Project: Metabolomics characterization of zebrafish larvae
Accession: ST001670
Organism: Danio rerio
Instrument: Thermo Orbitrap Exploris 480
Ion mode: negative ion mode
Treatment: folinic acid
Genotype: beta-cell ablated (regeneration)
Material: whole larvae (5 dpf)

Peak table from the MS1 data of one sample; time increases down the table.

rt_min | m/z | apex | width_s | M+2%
9.16 | 408.875 | 1.1e5 | 9 | -
9.16 | 310.898 | 1.0e5 | 9 | -
9.16 | 506.852 | 9.7e4 | 5 | -
9.16 | 145.969 | 8.9e4 | 10 | -
9.16 | 485.069 | 6.9e4 | 16 | -
9.16 | 97.978 | 5.5e4 | 7 | -
9.17 | 422.891 | 5.3e5 | 10 | -
9.17 | 255.971 | 4.9e5 | 10 | -
9.17 | 321.914 | 3.2e5 | 10 | -
9.17 | 520.868 | 2.9e5 | 9 | -
9.17 | 237.953 | 2.9e5 | 11 | -
9.17 | 618.845 | 2.5e5 | 6 | 39
9.17 | 171.103 | 6.4e4 | 9 | -
9.17 | 258.964 | 6.1e4 | 12 | -
9.17 | 323.912 | 5.4e4 | 7 | -
9.19 | 730.837 | 5.4e5 | 6 | 50
9.19 | 454.918 | 4.9e5 | 6 | -
9.19 | 434.948 | 4.7e5 | 3 | -
9.19 | 844.828 | 4.5e5 | 3 | 27
9.19 | 552.897 | 4.3e5 | 3 | -
9.19 | 506.888 | 4.2e5 | 6 | -
9.19 | 629.861 | 4.1e5 | 3 | -
9.19 | 650.875 | 3.8e5 | 6 | -
9.19 | 356.940 | 3.5e5 | 9 | -
9.19 | 532.925 | 3.1e5 | 3 | -
9.19 | 533.882 | 2.8e5 | 6 | -
9.19 | 120.032 | 2.8e5 | 27 | -
9.19 | 828.814 | 2.7e5 | 7 | 76
9.19 | 784.788 | 2.6e5 | 5 | -
9.19 | 419.891 | 2.3e5 | 4 | -
9.19 | 727.838 | 2.3e5 | 9 | -
9.19 | 748.851 | 2.3e5 | 6 | -
9.19 | 588.834 | 2.1e5 | 6 | -
9.19 | 631.860 | 2.1e5 | 6 | -
9.19 | 630.902 | 1.9e5 | 6 | -
9.19 | 410.909 | 1.7e5 | 9 | -
9.19 | 825.816 | 1.6e5 | 8 | -
9.19 | 729.836 | 1.6e5 | 8 | -
9.19 | 428.856 | 1.6e5 | 7 | -
9.19 | 688.810 | 1.5e5 | 11 | -
9.19 | 517.868 | 1.5e5 | 7 | -
9.19 | 452.902 | 1.4e5 | 11 | -
9.19 | 882.764 | 1.4e5 | 9 | -
9.19 | 71.876 | 1.4e5 | 4 | -
9.19 | 538.880 | 1.3e5 | 9 | -
9.19 | 786.787 | 1.3e5 | 10 | -
9.19 | 672.796 | 1.3e5 | 11 | -
9.19 | 728.879 | 1.2e5 | 7 | -
9.19 | 615.845 | 1.2e5 | 8 | -
9.19 | 716.822 | 1.1e5 | 10 | -
9.19 | 827.814 | 1.0e5 | 7 | -
9.19 | 734.835 | 1.0e5 | 7 | -
9.19 | 636.858 | 9.0e4 | 11 | -
9.19 | 713.822 | 8.0e4 | 8 | -
9.19 | 518.909 | 8.0e4 | 12 | -
9.19 | 342.925 | 7.3e4 | 9 | -
9.19 | 884.762 | 6.9e4 | 12 | -
9.19 | 813.798 | 5.7e4 | 7 | -
9.20 | 83.025 | 4.4e5 | 3 | -
9.20 | 98.025 | 2.7e5 | 6 | -
9.20 | 111.020 | 1.0e5 | 8 | -
9.20 | 109.041 | 8.4e4 | 5 | -
9.20 | 97.041 | 7.7e4 | 10 | -
9.20 | 86.025 | 6.3e4 | 12 | -
9.21 | 119.035 | 3.5e5 | 24 | -
9.21 | 114.980 | 9.7e4 | 12 | -
9.21 | 521.867 | 6.1e4 | 11 | -
9.21 | 126.955 | 6.0e4 | 16 | -
9.22 | 141.974 | 3.1e5 | 7 | -
9.22 | 93.021 | 1.5e5 | 47 | -
9.23 | 408.911 | 6.2e5 | 3 | -
9.23 | 156.999 | 5.9e5 | 12 | -
9.23 | 336.971 | 5.0e5 | 4 | -
9.23 | 310.934 | 4.7e5 | 4 | -
9.23 | 157.002 | 1.7e5 | 8 | -
9.23 | 508.887 | 1.4e5 | 9 | -
9.23 | 312.933 | 1.3e5 | 12 | -
9.23 | 330.880 | 1.2e5 | 15 | -
9.23 | 522.866 | 1.2e5 | 10 | -
9.23 | 492.873 | 1.2e5 | 14 | -
9.23 | 157.043 | 1.0e5 | 12 | -
9.23 | 157.004 | 1.0e5 | 5 | -
9.23 | 156.941 | 9.0e4 | 14 | -
9.23 | 239.951 | 6.3e4 | 9 | -
9.23 | 435.951 | 5.7e4 | 12 | -
9.24 | 686.811 | 2.7e5 | 2 | -
9.24 | 201.017 | 2.6e5 | 18 | -
9.24 | 394.896 | 1.9e5 | 11 | -
9.24 | 296.919 | 1.0e5 | 18 | -
9.24 | 770.773 | 9.2e4 | 12 | -
9.24 | 292.924 | 7.1e4 | 21 | -
9.24 | 421.889 | 6.7e4 | 3 | -
9.24 | 674.794 | 5.9e4 | 12 | -
9.24 | 118.016 | 5.7e4 | 5 | -
9.25 | 126.965 | 4.2e5 | 80 | -
9.26 | 135.042 | 7.9e4 | 16 | -
9.26 | 202.091 | 7.1e4 | 12 | -
9.29 | 144.973 | 4.8e5 | 8 | -
9.29 | 158.970 | 9.2e4 | 23 | -
9.31 | 84.009 | 8.2e4 | 8 | -
